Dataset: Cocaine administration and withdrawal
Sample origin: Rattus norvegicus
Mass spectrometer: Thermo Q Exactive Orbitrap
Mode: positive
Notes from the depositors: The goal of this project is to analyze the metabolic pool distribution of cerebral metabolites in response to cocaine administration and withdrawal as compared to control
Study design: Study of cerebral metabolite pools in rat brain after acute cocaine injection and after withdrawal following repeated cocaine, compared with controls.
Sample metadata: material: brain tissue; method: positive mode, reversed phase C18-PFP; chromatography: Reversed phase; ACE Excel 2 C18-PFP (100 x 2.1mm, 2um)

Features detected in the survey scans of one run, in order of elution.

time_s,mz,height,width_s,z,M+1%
249,841.3,7.2e4,3,-,-
249,436.6,4.3e4,2,1,44
249,894.4,4.3e4,3,1,66
249,429.4,4.1e4,2,-,-
249,636.2,3.9e4,2,-,-
249,812.6,3.3e4,4,-,-
249,745.7,5.3e4,3,1,42
249,95.4,4.9e4,2,-,-
249,956.3,3.6e4,8,-,-
250,981.5,5.7e4,1,-,-
250,975.8,4.8e4,2,-,-
250,873.7,4.2e4,5,-,-
250,823.3,3.6e4,3,-,-
250,889.0,3.3e4,6,1,88
250,331.3,3.2e4,4,-,-
250,832.0,1.0e5,2,-,-
250,913.0,6.1e4,2,-,-
250,444.1,5.6e4,2,-,-
250,451.4,5.6e4,2,-,-
250,450.5,4.6e4,3,-,-
250,834.9,4.5e4,3,-,-
250,906.3,3.6e4,4,-,-
250,144.3,3.4e4,11,-,-
250,251.2,3.2e4,11,-,-
250,656.9,3.1e4,2,-,-
250,665.5,8.1e4,3,1,29
250,438.4,4.5e4,2,-,-
250,919.7,3.9e4,2,-,-
250,851.0,3.2e4,2,1,58
251,346.2,4.8e4,3,-,-
251,735.6,4.0e4,3,-,-
251,914.1,4.2e4,6,-,-
251,298.2,3.3e4,3,-,-
252,464.8,1.0e5,2,1,46
252,459.7,5.3e4,2,-,-
252,214.1,3.8e4,3,-,-
252,995.4,3.7e4,3,-,-
252,680.6,3.7e4,3,-,-
252,458.7,3.4e4,5,-,-
252,916.1,3.4e4,7,-,-
